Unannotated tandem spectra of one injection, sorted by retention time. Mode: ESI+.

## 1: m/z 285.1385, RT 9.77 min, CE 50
#m/e,Relative
83.1045,13
131.1178,16
239.1085,22
240.1090,83
241.1018,100

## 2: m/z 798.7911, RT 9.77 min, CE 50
#m/e,Relative
358.7071,100
493.9011,84

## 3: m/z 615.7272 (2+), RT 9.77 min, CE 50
#m/e,Relative
224.9861,46
387.2915,47
467.4515,49
497.1397,82
498.1480,63
557.1586,100
559.3753,48

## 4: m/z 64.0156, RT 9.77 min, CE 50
#m/e,Relative
44.7255,89
54.0081,97
55.1496,100

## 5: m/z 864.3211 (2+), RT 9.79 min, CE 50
#m/e,Relative
162.4431,80
201.0363,76
399.8110,80
671.5358,79
1452.2198,100

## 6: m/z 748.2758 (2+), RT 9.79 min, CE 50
#m/e,Relative
153.5038,100
200.9685,85
454.8434,86
543.0607,85
667.1095,99
835.1335,93

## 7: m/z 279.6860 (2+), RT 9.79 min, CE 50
#m/e,Relative
67.2622,13
68.1276,14
70.0652,26
84.0804,34
88.1933,13
98.2808,14
120.0808,38
120.3148,14
127.1548,14
162.6853,14
181.7619,13
183.1494,42
200.8554,14
206.1522,82
206.6551,17
240.1688,16
279.6853,100
306.2185,32

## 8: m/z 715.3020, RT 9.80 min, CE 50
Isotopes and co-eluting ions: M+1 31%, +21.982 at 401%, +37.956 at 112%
#m/e,Relative
208.2097,32
239.1067,100
468.4120,39
536.4417,32

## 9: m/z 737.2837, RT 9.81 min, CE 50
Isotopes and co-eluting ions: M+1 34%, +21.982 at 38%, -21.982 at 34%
#m/e,Relative
125.1428,57
139.1194,69
236.8598,59
261.0886,100
266.1383,58
284.7272,64
597.1436,67
633.5247,67

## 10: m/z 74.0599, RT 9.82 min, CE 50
#m/e,Relative
46.0650,100
74.0599,5

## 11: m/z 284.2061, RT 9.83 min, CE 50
#m/e,Relative
94.3211,24
134.5723,25
239.1067,100

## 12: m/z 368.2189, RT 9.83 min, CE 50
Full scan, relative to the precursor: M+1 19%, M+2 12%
#m/e,Relative
63.8554,97
65.8375,87
86.9982,100
91.0329,81
91.4239,84
235.3358,83

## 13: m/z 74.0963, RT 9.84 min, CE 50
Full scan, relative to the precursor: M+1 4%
#m/e,Relative
46.0650,11
74.0963,100

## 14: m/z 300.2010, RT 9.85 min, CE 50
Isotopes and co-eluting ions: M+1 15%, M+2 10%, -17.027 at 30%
#m/e,Relative
57.4255,86
61.1348,96
68.2757,81
80.7224,83
112.8312,97
116.6832,99
171.4846,100

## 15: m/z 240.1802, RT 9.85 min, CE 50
#m/e,Relative
70.0651,53
88.0756,62
89.0790,34
100.0954,48
131.1179,57
132.1217,100
152.0374,46
153.0402,35

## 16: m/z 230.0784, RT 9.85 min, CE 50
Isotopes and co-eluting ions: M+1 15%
#m/e,Relative
57.3317,36
58.0652,100
75.3381,36
79.8536,36
160.2412,38
217.1530,35
228.0603,36

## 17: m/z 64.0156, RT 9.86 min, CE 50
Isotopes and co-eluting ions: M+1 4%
#m/e,Relative
46.7223,73
47.4455,80
49.0424,67
58.5087,100
59.9388,74
62.3933,68

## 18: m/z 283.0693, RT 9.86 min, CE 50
#m/e,Relative
54.6061,18
89.0599,31
96.5486,20
105.5453,19
120.6679,20
170.6858,20
239.1048,100
283.0694,36

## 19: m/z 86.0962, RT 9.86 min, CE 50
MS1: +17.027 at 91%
#m/e,Relative
44.0494,26
86.0964,100

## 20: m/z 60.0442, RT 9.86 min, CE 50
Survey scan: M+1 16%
#m/e,Relative
42.0338,2
43.0178,38
60.0443,100

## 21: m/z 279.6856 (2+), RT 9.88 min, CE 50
#m/e,Relative
70.0651,14
79.0243,9
84.0805,23
88.0217,10
120.0807,20
155.4101,9
183.1502,20
201.2867,10
206.1521,30
247.7447,9
251.2212,10
279.6859,100

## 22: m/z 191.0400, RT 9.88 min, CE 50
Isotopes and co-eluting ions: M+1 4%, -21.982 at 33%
#m/e,Relative
47.8746,16
49.6998,15
56.5438,14
69.2227,15
105.2909,15
121.4930,15
155.7553,13
191.0400,100

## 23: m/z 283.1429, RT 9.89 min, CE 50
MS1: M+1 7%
#m/e,Relative
77.2300,31
210.4043,35
239.1064,100

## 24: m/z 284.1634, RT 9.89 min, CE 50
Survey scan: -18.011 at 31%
#m/e,Relative
60.7393,72
71.5588,66
80.4151,66
166.7228,75
184.6061,81
188.5600,85
239.1055,100

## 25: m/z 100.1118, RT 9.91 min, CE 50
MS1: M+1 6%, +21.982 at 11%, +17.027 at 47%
#m/e,Relative
55.0542,26
100.1120,100

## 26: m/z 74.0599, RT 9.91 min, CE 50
#m/e,Relative
46.0651,100
74.0600,6

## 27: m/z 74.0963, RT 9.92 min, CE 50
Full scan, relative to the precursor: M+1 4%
#m/e,Relative
46.0651,11
74.0964,100

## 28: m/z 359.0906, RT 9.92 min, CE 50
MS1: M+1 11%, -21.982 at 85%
#m/e,Relative
59.4103,8
74.9612,7
95.4739,7
96.4551,7
163.5341,8
188.8098,7
191.0402,100

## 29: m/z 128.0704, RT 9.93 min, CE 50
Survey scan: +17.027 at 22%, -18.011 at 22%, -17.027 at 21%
#m/e,Relative
82.0652,65
128.0703,100

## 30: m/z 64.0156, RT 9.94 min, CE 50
#m/e,Relative
40.6936,100
50.4716,84
52.5188,85
54.8383,79

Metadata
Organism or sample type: Homo sapiens (uninfected)
MS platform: Thermo Orbitrap Exploris 240
Material: red blood cells
Dose: 41 µM
Health: uninfected
Time: 12 h
This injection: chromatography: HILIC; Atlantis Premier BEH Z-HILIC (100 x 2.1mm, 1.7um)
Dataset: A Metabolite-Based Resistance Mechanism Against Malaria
